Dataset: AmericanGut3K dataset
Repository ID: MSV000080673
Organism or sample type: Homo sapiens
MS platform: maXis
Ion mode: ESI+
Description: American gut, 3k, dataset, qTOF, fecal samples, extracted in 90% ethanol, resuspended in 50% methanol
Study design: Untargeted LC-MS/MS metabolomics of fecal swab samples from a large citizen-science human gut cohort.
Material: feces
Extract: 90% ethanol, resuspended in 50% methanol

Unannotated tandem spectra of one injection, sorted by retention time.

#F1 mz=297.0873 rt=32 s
Large, >25% | 122.071
Medium, 5-25% | 123.072; 188.117; 269.108; 279.097

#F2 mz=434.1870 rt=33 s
Large, >25% | 158.076; 159.076; 163.013; 164.922; 190.076; 197.107; 201.157; 204.094; 227.031; 228.054; 246.007; 281.150; 299.146; 305.015; 308.199; 316.145; 341.231; 344.142; 392.188; 415.183; 417.163; 432.212

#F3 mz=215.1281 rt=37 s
Large, >25% | 116.070
Medium, 5-25% | 117.073; 151.085

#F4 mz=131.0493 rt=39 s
Large, >25% | 103.053; 131.048
Medium, 5-25% | 76.073; 85.910; 86.095; 86.123; 113.059

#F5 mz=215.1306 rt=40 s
Large, >25% | 116.071
Medium, 5-25% | 116.046; 170.080
Small, <5% | 143.998; 149.022; 155.044

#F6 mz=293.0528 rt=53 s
Large, >25% | 247.058; 265.056
Medium, 5-25% | 98.975; 115.006; 133.017; 145.018; 153.035; 163.031; 163.086; 177.041; 189.074; 195.053; 207.043; 221.067; 246.094; 256.015; 257.018; 263.082; 266.061; 267.065; 280.991; 291.092

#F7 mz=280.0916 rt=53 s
Large, >25% | 183.059; 207.053; 210.071; 233.066; 251.095; 252.099; 261.087; 280.092
Medium, 5-25% | 96.043; 101.043; 152.041; 159.053; 160.064; 163.063; 184.055; 216.053; 219.066; 220.078; 221.079; 236.085; 278.057; 278.116

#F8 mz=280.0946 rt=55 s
Large, >25% | 183.059; 210.069; 220.075; 251.094; 280.093
Medium, 5-25% | 117.036; 127.028; 144.047; 163.027; 163.060; 172.197; 178.877; 189.044; 195.038; 207.053; 234.085; 248.069; 252.103; 253.088; 261.081; 277.079; 277.699

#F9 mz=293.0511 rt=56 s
Large, >25% | 247.050; 265.059
Medium, 5-25% | 120.090; 126.114; 130.088; 134.016; 148.062; 177.052; 181.034; 183.110; 188.118; 189.074; 195.051; 198.010; 203.051; 221.064; 222.002; 227.059; 247.094; 249.188; 257.835; 282.028

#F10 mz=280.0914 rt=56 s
Large, >25% | 220.076; 251.094; 280.093
Medium, 5-25% | 132.047; 135.067; 136.047; 143.032; 152.028; 179.049; 180.061; 181.027; 183.062; 187.101; 189.038; 207.049; 210.067; 212.068; 219.070; 233.076; 248.074; 253.075; 261.075

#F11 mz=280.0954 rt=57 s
Large, >25% | 210.066; 220.079; 251.096; 252.097
Medium, 5-25% | 135.065; 136.074; 148.886; 163.029; 163.058; 164.097; 169.045; 178.045; 179.051; 181.040; 183.054; 187.097; 207.055; 212.045; 219.066; 221.082; 233.069; 248.071

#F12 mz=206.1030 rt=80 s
Large, >25% | 146.060; 188.070
Medium, 5-25% | 102.970; 115.051; 144.078; 148.064; 161.127; 190.245; 194.012; 194.056
Small, <5% | 84.958; 87.043; 117.057; 119.068; 130.063; 197.977

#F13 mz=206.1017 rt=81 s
Large, >25% | 146.060; 188.071
Medium, 5-25% | 118.067; 143.075; 144.081; 159.092; 170.061; 189.073
Small, <5% | 142.066

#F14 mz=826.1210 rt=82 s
Large, >25% | 205.097; 622.030
Medium, 5-25% | 143.072; 188.069; 286.938; 310.989; 336.951; 435.988; 442.750; 476.005; 558.031; 618.270; 623.024; 623.209; 624.029; 637.760; 644.000; 673.180; 678.191; 709.111; 717.496; 726.114

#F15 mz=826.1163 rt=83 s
Large, >25% | 188.072; 622.029; 623.020
Medium, 5-25% | 146.059; 182.972; 205.099; 249.058; 281.147; 287.948; 329.964; 330.901; 455.784; 487.199; 525.122; 541.017; 558.016; 644.006; 696.493; 707.971; 708.706; 732.489; 781.382

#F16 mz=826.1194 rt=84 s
Large, >25% | 622.029
Medium, 5-25% | 118.065; 146.064; 188.068; 205.099; 206.102; 265.946; 285.950; 289.945; 417.036; 436.076; 475.998; 519.258; 540.005; 621.083; 623.039
Small, <5% | 242.107; 244.907; 393.966; 415.974; 602.020; 644.021

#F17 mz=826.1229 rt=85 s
Large, >25% | 622.028
Medium, 5-25% | 188.074; 205.098; 274.951; 313.039; 414.124; 428.434; 451.668; 460.036; 475.989; 537.061; 540.002; 540.044; 560.938; 613.087; 621.953; 623.023; 623.059; 648.504; 721.540
Small, <5% | 85.021; 379.402

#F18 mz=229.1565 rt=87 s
Large, >25% | 86.098; 116.071; 229.154
Medium, 5-25% | 84.043; 89.940; 107.946; 117.077; 136.075; 141.064; 163.938; 168.062; 182.129; 183.115; 183.141; 204.965; 210.925
Small, <5% | 141.958

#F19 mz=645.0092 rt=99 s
Large, >25% | 171.969; 218.997; 302.991; 308.038; 346.848; 370.886; 409.035; 467.688; 533.688; 542.969; 562.063; 566.110; 573.840; 602.024; 639.779; 645.006
Medium, 5-25% | 311.070; 417.178; 477.983; 486.774

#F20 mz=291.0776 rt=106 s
Large, >25% | 289.088
Medium, 5-25% | 203.059; 231.083; 291.079
Small, <5% | 223.194

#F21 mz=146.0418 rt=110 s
Large, >25% | 84.958; 99.081; 113.036; 117.035; 118.933; 122.040; 126.045; 133.013; 133.033; 135.048; 136.045; 142.040; 146.043
Medium, 5-25% | 122.008

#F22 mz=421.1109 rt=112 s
Large, >25% | 421.112
Medium, 5-25% | 128.108; 132.082; 134.106; 150.939; 166.025; 170.960; 190.062; 219.131; 231.037; 241.002; 275.100; 279.009; 337.183; 348.000; 359.083; 365.170; 373.074; 373.207; 397.044; 401.160; 419.217

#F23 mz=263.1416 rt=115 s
Large, >25% | 263.138
Medium, 5-25% | 84.043; 87.043; 89.120; 97.064; 125.101; 149.109; 166.086; 172.118; 184.829; 205.089; 213.007; 216.095; 225.043; 228.963; 231.070; 234.889; 245.112; 246.176; 258.020; 261.132
Small, <5% | 259.038

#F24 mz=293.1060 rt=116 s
Large, >25% | 263.097; 293.105
Medium, 5-25% | 120.081; 166.086; 193.042; 222.073; 230.115; 248.118; 262.090
Small, <5% | 84.042; 96.043; 110.939; 176.046; 194.046; 195.045; 212.112; 219.070; 244.085; 258.113; 259.021; 264.093; 274.131

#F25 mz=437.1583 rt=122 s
Large, >25% | 437.161
Medium, 5-25% | 83.048; 137.096; 171.037; 171.152; 180.898; 185.116; 193.096; 233.062; 233.095; 240.068; 253.106; 294.828; 299.068; 327.195; 353.220; 369.972; 381.242; 390.257; 435.130; 435.192; 435.290

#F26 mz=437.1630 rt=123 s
Large, >25% | 437.163
Medium, 5-25% | 81.029; 119.088; 171.042; 181.049; 226.766; 233.064; 242.148; 324.086; 381.189; 408.853; 435.158; 435.200
Small, <5% | 97.066; 162.064; 204.113; 276.995; 316.969; 363.121; 366.226; 397.997; 422.221

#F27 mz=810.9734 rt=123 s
Large, >25% | 138.059; 170.081; 188.093; 200.057
Medium, 5-25% | 128.073; 140.072; 143.073; 158.046; 168.067; 189.100; 218.065; 393.088; 421.146; 471.104; 495.141; 608.220; 609.220; 622.026; 703.948; 710.282; 726.694; 748.625

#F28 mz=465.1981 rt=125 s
Large, >25% | 120.041; 159.084; 186.095; 193.068; 195.063; 229.094; 244.085; 258.163; 259.088; 287.148; 322.086; 357.175; 373.017; 393.175; 441.033; 465.196
Medium, 5-25% | 129.102; 136.074; 141.085; 215.134; 257.109; 300.124

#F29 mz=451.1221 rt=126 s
Large, >25% | 331.170; 451.123
Medium, 5-25% | 112.047; 117.064; 183.107; 191.085; 249.109; 250.128; 288.965; 299.097; 311.070; 355.196; 377.231; 378.671; 405.132; 424.050; 424.097; 427.847; 433.157; 445.102; 448.180; 448.219

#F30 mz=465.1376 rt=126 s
Large, >25% | 465.134
Medium, 5-25% | 227.131; 307.098
Small, <5% | 92.059; 210.895; 226.127; 237.850; 257.085; 263.161; 283.111; 323.055; 361.112; 372.161; 383.086; 385.148; 392.155; 407.226; 422.182; 438.155; 447.181; 455.109; 462.243

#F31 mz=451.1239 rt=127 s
Large, >25% | 451.123
Medium, 5-25% | 82.078; 83.052; 86.096; 113.056; 131.074; 184.119; 236.096; 271.048; 303.143; 309.943; 331.171; 359.121; 369.226; 371.176; 391.065; 445.689
Small, <5% | 136.077; 180.069; 221.068; 289.078; 416.206

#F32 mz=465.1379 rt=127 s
Large, >25% | 465.136
Medium, 5-25% | 120.078; 136.073; 152.055; 211.069; 233.063; 276.069; 279.104; 283.110; 283.187; 317.043; 319.140; 331.218; 348.092; 355.191; 370.201; 373.180; 406.056; 421.064; 449.665; 459.184; 463.169

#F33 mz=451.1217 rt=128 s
Large, >25% | 451.124
Medium, 5-25% | 151.099; 193.038; 193.061; 194.201; 196.098; 212.127; 218.147; 230.061; 235.100; 252.126; 266.064; 307.069; 324.189; 332.184; 347.138; 362.089; 375.066; 391.079; 400.210; 414.183; 415.119

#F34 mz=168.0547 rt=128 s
Large, >25% | 168.055
Medium, 5-25% | 84.959; 104.029; 125.988; 126.044; 139.052; 148.059
Small, <5% | 117.038; 133.033; 142.037; 143.998; 145.018; 146.044; 146.187; 151.093; 155.047; 159.042; 163.016

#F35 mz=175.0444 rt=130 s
Large, >25% | 146.041; 155.047; 175.044
Medium, 5-25% | 133.035
Small, <5% | 115.008; 120.025; 126.046; 132.866; 133.056; 141.044; 142.036; 151.030; 169.007

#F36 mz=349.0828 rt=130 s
Large, >25% | 291.077; 349.083
Medium, 5-25% | 177.045; 195.052; 203.058; 221.068; 251.080; 265.094; 292.075
Small, <5% | 130.986; 159.033; 179.023; 229.931; 239.077; 242.101; 247.083; 266.131; 305.093; 330.101; 332.153; 347.166; 347.217

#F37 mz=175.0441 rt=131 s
Large, >25% | 155.046; 175.044
Medium, 5-25% | 126.044; 133.033; 146.041
Small, <5% | 94.007; 98.010; 107.019; 113.035; 115.008; 120.027; 132.045; 132.981; 136.019; 142.017; 142.042; 148.074; 150.015; 151.026

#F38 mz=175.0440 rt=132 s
Large, >25% | 155.048; 175.045
Medium, 5-25% | 126.043; 133.031; 146.041
Small, <5% | 84.088; 87.042; 98.011; 104.032; 107.018; 113.032; 114.969; 120.022; 121.987; 124.026; 144.028; 148.969; 151.026; 159.000; 159.035

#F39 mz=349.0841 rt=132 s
Large, >25% | 349.082
Medium, 5-25% | 177.041; 189.042; 195.059; 221.069; 247.084; 291.074; 347.158
Small, <5% | 111.975; 145.050; 157.038; 159.039; 169.039; 197.093; 219.054; 239.051; 249.045; 270.115; 292.078; 305.032; 305.097; 327.063

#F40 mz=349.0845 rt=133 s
Large, >25% | 347.163; 349.081
Medium, 5-25% | 92.954; 152.881; 161.976; 177.048; 195.054; 215.084; 221.068; 228.024; 228.913; 239.120; 241.095; 251.075; 265.092; 270.131; 272.201; 291.078; 292.080; 302.017; 305.083; 337.045

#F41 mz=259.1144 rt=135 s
Large, >25% | 259.112
Medium, 5-25% | 79.053; 91.037; 93.026; 101.001; 110.074; 120.067; 123.113; 136.089; 158.063; 174.092; 176.945; 179.088; 206.071; 219.902; 223.040; 232.089; 234.964; 235.029; 242.094; 245.110; 250.049

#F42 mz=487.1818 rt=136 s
Large, >25% | 393.209; 394.213; 487.182
Medium, 5-25% | 79.022; 158.112; 241.132; 247.131; 279.029; 305.138; 321.120; 324.196; 327.156; 349.182; 365.087; 370.023; 371.054; 381.070; 407.186; 423.224; 424.225; 430.192; 455.197

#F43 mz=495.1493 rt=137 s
Large, >25% | 495.146
Medium, 5-25% | 375.201; 493.222
Small, <5% | 79.063; 131.087; 134.093; 199.108; 235.111; 245.198; 252.101; 258.036; 264.107; 271.152; 283.111; 354.718; 381.017; 395.227; 419.145; 455.198; 457.326; 490.137; 493.172

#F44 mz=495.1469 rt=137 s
Large, >25% | 495.147
Medium, 5-25% | 493.225
Small, <5% | 119.085; 120.084; 136.075; 203.088; 206.060; 243.098; 253.096; 266.097; 293.088; 320.118; 347.088; 352.997; 360.070; 363.132; 383.098; 391.072; 479.174; 483.295; 492.231; 493.285

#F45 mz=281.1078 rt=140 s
Large, >25% | 281.106
Medium, 5-25% | 191.047; 204.066; 222.070; 232.078; 236.140; 251.093; 263.095
Small, <5% | 89.061; 113.074; 129.097; 138.069; 147.087; 149.081; 155.969; 160.058; 182.011; 183.074; 185.023; 195.052; 234.073; 235.055

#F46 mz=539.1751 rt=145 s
Large, >25% | 539.175
Medium, 5-25% | 419.235; 437.234; 537.261
Small, <5% | 115.054; 140.074; 177.117; 194.992; 222.076; 297.952; 301.008; 309.105; 323.201; 375.192; 391.189; 404.676; 420.221; 427.222; 439.244; 459.228; 460.233; 537.154

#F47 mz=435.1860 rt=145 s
Large, >25% | 279.136; 435.184
Medium, 5-25% | 119.087; 144.053; 175.059; 177.006; 201.172; 209.136; 221.061; 263.119; 295.118; 301.121; 312.968; 316.200; 361.149; 377.107; 394.672; 404.673; 416.082
Small, <5% | 89.051; 148.075; 433.186

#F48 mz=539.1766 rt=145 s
Large, >25% | 539.172
Medium, 5-25% | 153.033; 155.077; 270.112; 280.163; 284.162; 289.927; 353.136; 419.180; 419.229; 437.240; 439.236; 459.224; 537.223; 537.257
Small, <5% | 128.069; 133.085; 164.050; 236.981; 239.147; 467.430; 523.222

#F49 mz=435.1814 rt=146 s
Large, >25% | 435.183
Medium, 5-25% | 102.052; 115.069; 118.088; 133.084; 140.018; 141.093; 159.082; 173.128; 177.160; 188.033; 233.115; 279.132; 280.293; 283.189; 313.052; 315.048; 337.119; 377.123; 415.216; 419.202; 419.243

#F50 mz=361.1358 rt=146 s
Large, >25% | 116.069; 129.102; 142.045; 144.075; 199.007; 202.112; 229.119; 263.141; 268.091; 315.145; 332.157; 341.174; 359.143; 359.189
Medium, 5-25% | 163.016; 180.095; 199.108; 205.057; 243.128; 250.933; 306.092; 359.070

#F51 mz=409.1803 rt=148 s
Large, >25% | 407.190; 409.183
Medium, 5-25% | 349.185
Small, <5% | 140.107

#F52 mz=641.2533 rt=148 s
Large, >25% | 371.227
Medium, 5-25% | 89.060; 133.086; 156.011; 177.111; 271.031; 372.230

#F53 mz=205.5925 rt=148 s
Large, >25% | 139.050; 161.066; 163.027; 183.077; 189.044
Medium, 5-25% | 100.992; 123.013; 126.045; 135.047; 145.017; 148.056; 160.053; 174.071; 181.037; 185.070; 198.990; 201.214
Small, <5% | 118.067; 177.047

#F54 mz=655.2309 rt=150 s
Large, >25% | 385.206
Medium, 5-25% | 103.039; 133.085; 156.012; 163.093; 177.116; 271.031; 272.037; 386.208
Small, <5% | 273.031; 367.186; 387.209

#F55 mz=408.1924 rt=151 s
Large, >25% | 349.184; 408.193
Medium, 5-25% | 350.189

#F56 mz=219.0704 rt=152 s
Large, >25% | 168.054; 190.068; 219.070
Medium, 5-25% | 139.052; 146.042; 148.057; 155.046; 161.064; 181.061
Small, <5% | 126.046; 135.049; 151.031; 159.049; 161.149; 163.031; 170.048; 181.038; 189.051; 203.057; 207.053; 211.052

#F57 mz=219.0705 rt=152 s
Large, >25% | 168.054; 219.072
Medium, 5-25% | 139.052; 146.043; 155.049; 159.053; 161.066; 181.062; 190.068
Small, <5% | 98.097; 113.036; 115.007; 120.024; 126.042; 133.032; 147.042; 148.058; 154.028; 159.094; 163.027; 177.129; 204.059

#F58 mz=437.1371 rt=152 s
Large, >25% | 437.136
Medium, 5-25% | 221.071; 379.129
Small, <5% | 145.021; 175.059; 177.042; 189.045; 203.058; 207.053; 225.064; 225.198; 233.073; 247.092; 251.083; 265.091; 277.104; 291.106; 370.111; 379.092; 393.141; 417.048; 435.217

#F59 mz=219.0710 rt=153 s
Large, >25% | 168.053; 190.067; 219.070
Medium, 5-25% | 111.042; 133.021; 137.038; 139.052; 146.037; 148.061; 152.055; 154.053; 155.048; 159.028; 161.064; 163.039; 181.058; 188.048; 195.058
Small, <5% | 141.053; 167.066; 177.052; 201.107

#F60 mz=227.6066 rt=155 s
Large, >25% | 145.018; 161.067; 183.079; 205.091; 207.054
Medium, 5-25% | 139.052; 163.027; 174.072; 181.039; 187.029; 189.041; 196.089; 206.094; 225.066
Small, <5% | 89.059; 149.096; 152.061; 159.014; 177.043; 179.022; 205.038; 208.063

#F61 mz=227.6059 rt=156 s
Large, >25% | 139.053; 161.065; 163.029; 183.079; 205.090; 207.054
Medium, 5-25% | 89.059; 126.044; 145.015; 152.058; 174.073; 180.103; 181.037; 184.079; 189.042; 196.088; 206.094; 225.064
Small, <5% | 140.055; 166.048; 180.080; 203.962

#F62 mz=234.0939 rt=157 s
Large, >25% | 183.078; 234.093
Medium, 5-25% | 126.046; 139.052; 147.037; 148.053; 161.066; 174.068; 176.986; 181.063; 205.090; 221.066
Small, <5% | 138.030; 142.040; 144.073; 152.055; 155.048; 168.133; 185.075; 189.050; 207.063; 212.084

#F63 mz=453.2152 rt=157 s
Large, >25% | 451.215
Medium, 5-25% | 393.209; 453.216
